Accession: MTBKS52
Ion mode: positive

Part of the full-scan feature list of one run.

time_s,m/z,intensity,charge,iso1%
240,207.146,2.9e1,-,-
242,463.224,1.9e1,-,-
242,169.980,1.0e1,-,-
242,661.311,2.2e1,-,-
242,708.054,1.5e1,-,-
243,620.081,1.6e1,-,-
243,664.082,3.7e1,-,-
243,565.392,3.3e1,-,-
243,1181.236,1.2e1,-,-
244,445.120,3.9e1,-,-
244,1132.333,3.8e1,-,-
244,1152.291,2.4e1,-,-
244,1582.436,6.1e0,-,-
245,1068.117,4.9e1,-,-
245,587.147,4.0e1,-,-
245,1296.212,3.1e1,-,-
245,782.467,9.1e0,-,-
245,700.372,7.1e0,-,-
245,728.209,3.2e1,-,-
245,701.094,1.5e1,-,-
246,293.069,3.9e1,-,-
246,111.992,9.1e0,-,-
246,434.018,4.6e1,-,-
247,151.042,4.8e1,-,-
247,447.090,3.0e1,-,-
247,141.963,2.6e1,-,-
247,596.177,2.0e1,-,-
248,159.106,4.5e1,-,-
248,112.021,6.1e0,-,-
249,130.970,2.9e1,-,-
249,115.968,7.8e0,-,-
249,587.141,5.1e1,-,-
249,619.085,4.1e1,1,40
250,551.148,4.3e1,-,-
250,664.081,3.6e1,-,-
250,603.110,3.6e1,-,-
250,665.080,2.8e1,-,-
250,591.612,2.7e1,-,-
250,592.628,2.5e1,-,-
250,588.137,1.6e1,-,-
250,900.660,1.3e1,-,-
250,898.234,9.1e0,-,-
250,585.116,8.1e0,-,-
251,566.850,3.2e1,-,-
251,232.195,3.1e1,-,-
251,310.041,1.9e1,-,-
251,179.057,1.1e1,-,-
251,580.144,8.3e0,-,-
251,636.102,6.6e0,-,-
251,502.281,1.0e1,-,-
251,159.962,8.7e0,-,-
251,110.023,8.0e0,-,-
252,567.695,1.5e1,-,-
252,577.152,3.9e1,-,-
252,141.967,2.7e1,-,-
253,177.057,1.9e1,-,-
253,186.957,1.8e1,-,-
253,373.252,1.3e1,-,-
254,112.018,1.3e1,-,-
254,130.967,3.2e1,-,-
254,581.161,3.0e1,-,-
254,111.988,1.2e1,-,-
255,158.010,1.2e1,-,-
255,625.180,1.5e1,-,-
255,112.960,8.6e0,-,-
256,151.045,9.2e0,-,-
256,533.174,3.3e1,-,-
257,650.101,5.2e1,-,-
257,1783.483,4.2e1,-,-
257,633.125,3.6e1,-,-
257,1837.415,3.3e1,-,-
257,1190.339,2.4e1,-,-
257,261.068,1.9e1,-,-
257,653.103,1.7e1,-,-
257,738.081,1.3e1,-,-
258,435.232,2.4e1,-,-
259,141.961,3.9e1,-,-
259,128.956,3.8e1,-,-
259,151.038,9.2e0,-,-
259,110.020,1.3e1,-,-
259,130.013,7.1e0,-,-
260,339.075,4.6e1,-,-
260,130.970,3.7e1,-,-
260,169.980,1.4e1,-,-
260,279.177,3.1e1,-,-
260,111.021,2.4e1,-,-
260,581.172,2.3e1,-,-
260,111.989,1.2e1,-,-
261,145.948,9.7e0,-,-
261,609.629,1.9e1,-,-
262,608.966,2.3e1,-,-
262,112.019,1.4e1,-,-
262,785.392,6.8e0,-,-
262,113.964,3.3e1,-,-
262,472.048,1.9e1,-,-
262,799.471,1.7e1,-,-
263,147.048,2.0e1,-,-
263,650.230,1.0e1,-,-
263,453.233,9.1e0,-,-
263,691.081,7.3e0,-,-
263,355.117,2.1e1,-,-
264,789.941,4.7e1,-,-
264,1382.389,3.6e1,-,-
264,1383.372,1.4e1,-,-
264,421.566,7.1e0,-,-
265,647.167,4.1e1,-,-
265,1465.304,3.6e1,-,-
265,803.212,2.3e1,-,-
265,225.149,1.2e1,-,-
266,219.104,5.0e1,-,-
266,785.198,4.7e1,-,-
266,1303.277,4.4e1,-,-
266,663.137,2.5e1,-,-
266,768.080,1.7e1,-,-
267,537.158,4.3e1,-,-
267,177.060,2.1e1,-,-
268,209.080,1.7e1,-,-
268,110.017,9.1e0,-,-
269,496.223,5.3e1,-,-
269,346.239,2.2e1,-,-
269,578.166,1.9e1,-,-
269,736.754,5.3e1,3,160
269,497.242,1.8e1,-,-
269,159.965,1.0e1,-,-
270,737.764,2.6e1,-,-
270,374.236,4.5e1,-,-
270,479.204,1.5e1,-,-
271,331.090,2.2e1,-,-
272,332.222,4.4e1,-,-
272,169.982,1.3e1,-,-
273,113.966,4.6e1,-,-
274,772.366,1.3e1,-,-
274,112.015,1.7e1,-,-
274,158.003,1.3e1,-,-
274,110.021,1.0e1,-,-
275,110.017,1.0e1,-,-
275,141.964,3.4e1,-,-
276,143.121,2.0e1,-,-
277,113.969,5.0e1,-,-
277,186.963,2.7e1,-,-
277,378.096,2.3e1,-,-
277,607.178,2.2e1,-,-
277,363.147,5.0e1,-,-
277,481.232,3.5e1,-,-
277,107.072,1.5e1,-,-
278,233.086,3.8e1,-,-
278,592.152,9.7e0,-,-
278,115.967,8.1e0,-,-
278,370.253,2.9e1,-,-
278,115.972,1.2e1,-,-
279,670.170,5.3e1,-,-
279,137.062,3.5e1,-,-
279,559.173,3.3e1,-,-
280,521.206,3.5e1,-,-
281,148.052,4.2e1,-,-
281,565.169,3.1e1,-,-
281,446.213,9.1e0,-,-
282,313.150,4.0e1,-,-
282,141.960,3.4e1,-,-
282,332.160,2.2e1,-,-
284,657.197,1.5e1,-,-
284,287.064,2.6e1,-,-
284,316.049,2.2e1,-,-
284,709.208,1.5e1,-,-
285,141.965,4.3e1,-,-
285,736.387,2.2e1,-,-
285,866.967,1.2e1,-,-
286,344.263,3.5e1,-,-
286,128.957,3.5e1,-,-
286,130.969,4.6e1,-,-
286,110.020,1.0e1,-,-
286,373.121,8.5e0,-,-
286,757.331,8.1e0,-,-
287,626.294,3.9e1,-,-
287,787.209,3.4e1,-,-
287,578.158,3.2e1,-,-
287,111.976,9.3e0,-,-
287,100.511,9.1e0,-,-
288,113.966,3.9e1,-,-
289,758.032,3.5e1,3,154
290,165.057,3.9e1,-,-
290,428.083,3.0e1,-,-
290,597.172,1.0e1,-,-
290,815.208,4.1e1,-,-
290,1134.202,3.0e1,-,-
290,1655.357,2.6e1,-,-
290,112.017,2.0e1,-,-
291,678.104,2.7e1,-,-
291,209.160,1.5e1,-,-
291,812.687,3.9e1,2,90
291,1624.351,3.7e1,1,116
291,813.176,3.5e1,-,-
291,195.070,3.2e1,-,-
292,1263.338,4.9e1,-,-
292,1595.368,4.6e1,-,-
292,795.143,2.4e1,-,-
292,817.222,1.4e1,-,-
292,782.664,1.3e1,-,-
292,1594.343,3.8e1,-,-
293,798.172,3.3e1,2,73
